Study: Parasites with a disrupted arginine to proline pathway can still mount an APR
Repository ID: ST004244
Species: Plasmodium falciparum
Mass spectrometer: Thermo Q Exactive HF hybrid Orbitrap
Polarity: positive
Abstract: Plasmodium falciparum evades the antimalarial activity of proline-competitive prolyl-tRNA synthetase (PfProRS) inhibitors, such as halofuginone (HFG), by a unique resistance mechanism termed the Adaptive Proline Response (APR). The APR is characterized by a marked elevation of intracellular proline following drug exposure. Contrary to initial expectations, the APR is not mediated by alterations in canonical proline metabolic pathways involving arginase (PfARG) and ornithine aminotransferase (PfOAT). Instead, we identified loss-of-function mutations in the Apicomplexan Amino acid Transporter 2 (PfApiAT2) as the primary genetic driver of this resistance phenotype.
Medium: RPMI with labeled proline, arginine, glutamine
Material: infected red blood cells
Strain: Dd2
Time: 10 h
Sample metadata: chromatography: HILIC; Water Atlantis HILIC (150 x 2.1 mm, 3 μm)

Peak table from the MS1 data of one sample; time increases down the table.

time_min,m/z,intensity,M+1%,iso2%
3.06,171.149,3.7e5,-,-
3.06,127.050,3.6e5,-,-
3.07,195.088,1.9e6,-,-
3.07,120.045,9.2e5,-,-
3.07,192.051,7.8e5,-,-
3.07,336.052,3.3e5,-,-
3.08,196.169,3.0e6,14,-
3.08,153.077,6.8e5,-,-
3.08,74.096,5.4e5,-,-
3.08,125.084,3.3e5,8,-
3.09,158.027,1.1e6,-,-
3.09,141.000,4.4e5,-,-
3.10,120.045,8.8e5,8,-
3.10,267.097,2.2e6,14,-
3.10,192.051,1.0e6,-,-
3.10,340.046,5.1e5,-,-
3.11,100.075,3.0e6,-,-
3.13,100.075,2.9e6,-,-
3.13,195.088,1.9e6,-,-
3.13,120.045,9.5e5,-,-
3.13,74.096,5.4e5,-,-
3.14,250.987,3.0e6,-,-
3.14,446.053,3.6e5,-,-
3.14,165.112,8.4e5,-,-
3.14,338.049,5.9e5,-,-
3.15,192.051,1.6e6,-,-
3.15,347.123,4.5e5,20,-
3.15,444.056,3.3e5,-,-
3.15,187.225,6.1e5,-,-
3.15,197.173,4.1e5,-,-
3.16,158.027,9.6e5,-,-
3.17,100.075,2.8e6,-,-
3.18,192.051,1.6e6,-,-
3.18,113.034,4.3e5,5,-
3.19,713.065,3.2e5,-,-
3.19,158.027,9.3e5,-,-
3.19,118.065,4.4e5,-,-
3.21,187.225,6.3e5,8,-
3.22,74.096,5.3e5,-,-
3.22,196.169,2.8e6,-,-
3.22,195.087,1.7e6,-,-
3.22,153.077,5.4e5,-,-
3.22,171.149,3.4e5,-,-
3.23,100.075,2.8e6,-,-
3.24,74.096,4.6e5,-,-
3.25,153.077,5.4e5,-,-
3.26,196.169,2.8e6,14,-
3.26,74.463,3.3e5,-,-
3.27,195.087,1.3e6,-,-
3.28,125.090,1.3e6,5,-
3.28,158.027,1.1e6,-,-
3.28,141.000,4.3e5,-,-
3.29,74.352,1.1e6,-,-
3.29,697.209,9.6e5,44,29
3.30,196.169,2.6e6,-,-
3.31,100.075,2.7e6,-,-
3.32,195.087,1.4e6,-,-
3.32,118.065,5.1e5,-,-
3.33,668.187,1.0e6,-,-
3.33,655.152,9.7e5,23,-
3.33,650.156,5.5e5,-,-
3.33,74.463,4.0e5,-,-
3.33,616.204,3.3e5,-,-
3.33,657.202,4.4e5,-,-
3.35,100.075,2.7e6,-,-
3.35,615.183,1.2e6,-,-
3.35,74.352,1.1e6,-,-
3.36,102.128,6.2e5,-,-
3.36,74.096,3.7e5,-,-
3.38,158.027,1.0e6,-,-
3.39,196.169,2.8e6,-,-
3.40,100.075,2.9e6,-,-
3.41,619.184,5.8e5,-,-
3.41,199.189,4.2e5,-,-
3.41,74.352,1.1e6,-,-
3.41,141.000,4.3e5,-,-
3.42,216.085,6.3e5,-,-
3.42,195.087,1.3e6,-,-
3.42,673.182,1.1e6,17,-
3.42,74.096,3.8e5,-,-
3.44,118.065,4.7e5,-,-
3.44,125.090,1.5e6,3,-
3.44,154.042,4.3e5,-,-
3.44,74.574,3.2e5,-,-
3.45,74.463,4.7e5,-,-
3.45,167.293,3.3e5,26,-
3.45,667.183,2.6e6,-,-
3.45,196.169,2.6e6,-,-
3.45,654.148,2.6e6,-,-
3.45,125.090,1.5e6,-,-
3.45,653.141,1.3e6,-,-
3.45,666.132,6.3e5,-,-
3.45,632.170,5.8e5,-,-
3.45,74.574,3.8e5,-,-
3.45,649.149,3.7e5,-,-
3.46,74.352,1.2e6,-,-
3.48,125.090,1.4e6,3,-
3.48,195.087,1.4e6,-,-
3.49,74.463,3.8e5,-,-
3.49,685.173,3.6e5,-,-
3.50,196.169,2.6e6,16,-
3.50,74.352,9.9e5,-,-
3.50,158.027,1.1e6,-,-
3.51,74.096,3.9e5,-,-
3.52,195.088,1.5e6,-,-
3.52,114.091,1.1e6,-,-
3.53,100.075,2.7e6,-,-
3.53,196.169,2.6e6,-,-
3.53,250.987,3.7e5,-,-
3.53,650.136,3.4e5,-,-
3.54,667.139,7.6e5,-,-
3.54,703.139,4.1e5,-,-
3.54,74.352,6.3e5,-,-
3.54,674.133,5.0e5,-,-
3.55,158.027,9.9e5,-,-
3.55,216.085,6.6e5,-,-
3.55,195.088,1.6e6,-,-
3.55,74.352,7.6e5,-,-
3.55,102.128,6.5e5,-,-
3.56,100.075,2.9e6,6,-
3.58,74.096,4.5e5,-,-
3.58,141.000,3.7e5,-,-
3.59,187.225,8.0e5,-,-
3.59,102.128,6.3e5,-,-
3.59,196.169,2.8e6,-,-
3.62,102.128,7.0e5,-,-
3.62,74.096,4.5e5,-,-
3.62,195.088,1.5e6,-,-
3.62,153.077,5.4e5,-,-
3.63,100.075,2.9e6,-,-
3.64,141.000,3.6e5,-,-
3.65,187.225,9.0e5,-,-
3.65,250.987,1.3e6,-,-
3.65,153.077,5.5e5,-,-
3.66,158.027,1.0e6,-,-
3.66,100.075,2.9e6,-,-
3.70,195.088,1.4e6,-,-
3.70,227.175,3.6e5,-,-
3.72,250.987,1.3e6,-,-
3.72,102.128,6.9e5,-,-
3.73,158.027,1.1e6,-,-
3.73,118.065,5.5e5,-,-
3.74,195.088,1.4e6,-,-
3.74,250.987,1.3e6,-,-
3.74,141.000,4.2e5,-,-
3.75,187.225,9.6e5,-,-
3.77,196.169,2.9e6,-,-
3.77,102.128,6.6e5,-,-
3.77,118.065,5.1e5,-,-
3.79,250.987,1.5e6,-,-
3.79,141.000,3.8e5,-,-
3.80,195.088,1.4e6,-,-
3.81,100.075,2.8e6,-,-
3.81,187.225,9.2e5,-,-
3.81,102.128,5.7e5,-,-
3.82,195.088,1.5e6,-,-
3.82,250.987,1.6e6,-,-
3.82,118.065,4.5e5,-,-
3.83,674.696,3.6e5,-,-
3.83,647.193,3.2e5,100,-
3.84,673.695,6.4e5,79,-
3.85,158.027,1.2e6,-,-
3.85,125.090,1.5e6,-,-
3.85,123.056,7.9e5,-,-
3.87,195.088,1.4e6,-,-
3.87,102.128,5.9e5,-,-
3.88,250.987,1.6e6,3,-
3.88,195.088,1.4e6,-,-
3.90,125.090,1.5e6,-,-
3.90,721.150,8.4e5,-,-
3.90,669.151,4.2e5,-,-
3.90,670.143,3.6e5,-,-
3.91,141.000,4.0e5,-,-
3.91,722.153,3.3e5,-,-
3.92,195.088,1.5e6,-,-
3.92,668.147,1.2e6,-,-
3.92,723.146,5.2e5,-,-
3.92,102.128,5.4e5,-,-
3.94,100.075,2.8e6,-,-
3.94,153.077,4.4e5,-,-
3.94,197.173,3.7e5,7,-
3.96,100.075,2.8e6,-,-
3.96,685.173,6.3e5,39,29
3.97,151.096,9.0e5,-,-
3.97,632.170,8.0e5,43,10
3.97,74.096,3.6e5,7,-
3.97,197.173,3.5e5,-,-
3.97,250.987,1.5e6,-,-
3.97,195.088,1.4e6,-,-
3.98,100.075,2.9e6,-,-
3.98,719.134,7.7e5,-,-
3.98,721.131,5.0e5,-,-
3.98,667.135,5.0e5,-,-
4.00,141.000,4.0e5,-,-
4.00,158.027,1.1e6,-,-
4.01,250.987,1.5e6,-,-
4.01,125.090,1.4e6,-,-
4.02,151.096,1.2e6,-,-
4.02,692.227,3.3e5,48,12
4.03,187.225,1.5e6,-,-
4.03,195.088,1.3e6,-,-
4.03,668.129,3.6e5,-,-
4.03,666.131,1.3e6,-,-
4.04,100.075,2.7e6,-,-
4.04,702.108,3.3e5,35,60
4.04,720.138,3.2e5,-,-
4.07,250.987,1.6e6,-,-
4.07,177.043,4.6e5,-,-
4.07,194.067,4.0e5,-,-
4.07,114.091,1.7e6,-,-
4.07,102.128,4.6e5,-,-
4.10,187.225,1.6e6,-,-
4.10,141.000,3.7e5,-,-
4.11,250.987,1.6e6,-,-
4.11,151.096,1.4e6,7,-
4.11,195.088,1.3e6,-,-
4.11,197.173,3.4e5,-,-
4.11,100.075,2.7e6,-,-
4.11,187.225,1.8e6,-,-
4.11,123.055,4.9e5,-,-
4.12,102.128,4.3e5,-,-
4.13,158.027,1.4e6,-,-
4.13,141.000,4.8e5,-,-
4.14,100.076,2.7e6,-,-
4.15,250.987,1.6e6,-,-
4.15,279.093,1.2e6,21,-
4.15,265.003,7.2e5,-,-
4.15,199.189,4.7e5,-,-
4.16,125.090,1.3e6,-,-
4.17,187.225,1.8e6,-,-
4.17,125.091,1.2e6,-,-
4.17,151.096,9.1e5,-,-
4.18,195.088,1.1e6,-,-
4.18,194.067,3.8e5,-,-
4.18,102.128,3.8e5,-,-
4.19,250.987,1.5e6,-,-
4.19,139.050,1.4e6,-,-
4.19,100.075,2.6e6,-,-
4.19,130.159,4.3e5,-,-
4.19,102.128,4.0e5,-,-
4.21,121.040,1.2e6,-,-
4.21,177.043,5.1e5,-,-
4.22,139.050,2.1e6,8,1
4.22,250.987,1.4e6,-,-
4.23,125.091,1.3e6,-,-
4.23,177.043,5.7e5,-,-
4.23,187.225,2.4e6,-,-
4.23,139.050,2.4e6,-,-
4.23,250.987,1.5e6,-,-
4.24,121.040,1.6e6,7,-
4.26,100.076,2.3e6,-,-
4.27,121.040,1.6e6,-,-
4.27,187.225,2.7e6,-,-
4.27,139.050,2.3e6,-,-
4.27,618.154,1.6e6,42,8
4.27,671.158,6.8e5,40,30
4.27,130.159,6.1e5,-,-
4.28,654.131,1.2e6,35,27
4.28,100.075,2.6e6,-,-
4.28,197.173,3.3e5,-,-
4.29,177.043,5.7e5,-,-
4.29,144.081,3.3e5,11,-
4.30,250.987,1.3e6,-,-
4.30,717.163,9.4e5,40,32
4.30,195.123,7.3e5,-,-
4.30,664.160,1.6e6,40,-
4.30,700.136,6.2e5,33,-
4.31,130.159,8.2e5,-,-
4.31,102.128,3.5e5,-,-
4.32,125.090,1.2e6,-,-
4.33,118.065,6.2e5,-,-
4.33,141.000,4.9e5,-,-
4.34,130.159,7.8e5,-,-
4.35,196.169,2.4e6,-,-
4.37,141.000,5.7e5,-,-
4.38,196.169,2.4e6,-,-
4.39,100.075,2.4e6,-,-
4.40,650.181,1.8e6,40,9
4.40,703.184,8.4e5,38,31
4.41,250.987,1.3e6,-,-
4.42,141.000,5.5e5,-,-
4.42,717.059,4.5e5,-,-
4.42,195.123,2.5e6,-,-
4.42,298.096,1.9e6,-,-
4.43,314.091,1.3e6,-,-
4.43,202.216,5.1e5,-,-
4.43,177.043,6.5e5,-,-
4.44,216.085,9.1e5,-,-
4.45,141.000,6.3e5,-,-
4.45,158.027,1.7e6,-,-
4.47,118.065,7.4e5,-,-
4.47,102.128,3.5e5,-,-
4.48,177.043,6.0e5,-,-
4.48,114.091,4.3e5,-,-
4.49,100.075,2.6e6,-,-
4.49,250.987,1.2e6,-,-
4.49,141.000,6.6e5,-,-
4.51,158.027,1.9e6,-,-
4.51,196.169,2.2e6,-,-
4.51,195.123,6.8e5,-,-
4.53,130.159,1.9e6,-,-
4.54,141.000,7.5e5,-,-
4.54,100.075,2.7e6,-,-
4.54,118.065,7.8e5,-,-
4.55,196.169,2.3e6,-,-
4.55,130.159,2.2e6,-,-
4.55,118.065,8.6e5,-,-
4.55,114.091,3.5e5,-,-
4.56,216.085,1.1e6,-,-
4.57,125.090,9.8e5,-,-
4.57,102.128,3.5e5,10,-
4.57,250.987,1.2e6,-,-
4.57,202.216,7.8e5,-,-
4.57,195.087,6.3e5,-,-
4.57,186.216,3.6e5,-,-
4.57,74.096,3.2e5,-,-
4.59,158.027,2.3e6,-,-
4.59,216.085,1.1e6,-,-
4.59,141.000,7.9e5,-,-
4.59,186.225,3.1e5,-,-
4.60,196.169,2.3e6,-,-
4.60,202.216,9.0e5,-,-
4.60,125.090,9.0e5,-,-
4.60,102.128,3.6e5,-,-
4.61,100.075,2.5e6,-,-
4.61,195.087,6.7e5,-,-
4.61,130.159,2.7e6,-,-
4.62,186.217,4.6e5,-,-
4.63,186.217,5.6e5,-,-
4.63,118.065,9.4e5,-,-
4.64,158.027,2.4e6,-,-
4.64,139.050,7.7e5,-,-
4.64,125.090,7.9e5,4,-
4.65,196.169,2.3e6,-,-
4.65,216.085,1.2e6,13,-
4.66,141.000,9.5e5,-,-
4.67,550.628,8.9e5,44,9
4.67,125.090,7.4e5,-,-
4.67,522.597,4.7e5,45,8
4.69,599.502,7.7e5,45,-
4.69,139.050,2.3e6,7,1
4.69,601.518,1.7e6,49,-
4.70,603.534,2.0e6,46,9
4.70,202.217,8.0e5,-,-
4.70,141.000,8.2e5,-,-
4.71,118.065,8.9e5,-,-
4.71,575.502,9.9e5,-,-
4.71,573.487,3.5e5,-,-
4.73,139.050,2.2e6,-,-
4.73,576.506,4.5e5,-,-
4.73,313.273,7.1e5,26,-
4.74,244.263,1.2e6,-,-
4.74,577.518,8.1e5,47,11
4.74,186.217,7.0e5,-,-
4.74,326.377,3.1e5,25,-
4.75,196.169,2.2e6,-,-
4.75,216.085,1.2e6,-,-
4.75,141.000,8.2e5,-,-
4.77,202.216,1.6e6,-,-
4.78,250.987,9.6e5,-,-
4.78,332.330,5.4e5,25,-
4.78,298.346,5.1e5,20,-
4.78,158.027,2.2e6,-,-
4.81,118.065,9.6e5,-,-
4.81,358.331,4.5e5,-,-
4.81,330.299,1.5e6,23,-
4.81,272.294,6.0e5,-,-
4.81,286.273,5.7e5,-,-
4.81,316.284,3.6e5,-,-
4.82,304.299,6.3e5,24,-
4.82,158.027,2.2e6,-,-
4.82,202.216,2.1e6,-,-
4.83,118.065,8.8e5,12,-
4.83,144.982,7.7e5,-,-
4.84,202.216,1.9e6,-,-
4.84,188.228,1.2e6,-,-
4.84,186.226,1.0e6,10,7
4.85,158.027,2.3e6,-,-
4.85,186.217,8.7e5,-,-
4.85,100.075,2.4e6,-,-
4.85,196.169,2.4e6,-,-
4.86,186.225,8.6e5,-,-
4.86,244.263,2.0e6,18,-
4.86,177.043,5.6e5,-,-
4.86,284.331,4.1e5,-,-
4.86,239.149,1.0e6,13,-
4.86,497.059,5.5e5,-,-
4.87,304.284,6.6e5,-,-
4.87,499.056,7.6e5,-,-
4.87,131.163,6.3e5,-,-
4.87,287.043,3.8e5,-,-
4.88,442.059,4.0e5,-,-
4.88,100.075,2.3e6,-,-
4.88,187.144,7.8e5,-,-
4.89,158.027,2.2e6,-,-
4.90,446.053,1.2e6,-,-
4.90,285.046,5.5e5,-,-
4.90,283.049,3.9e5,-,-
4.90,72.071,3.7e5,-,-
4.90,187.225,3.0e6,-,-
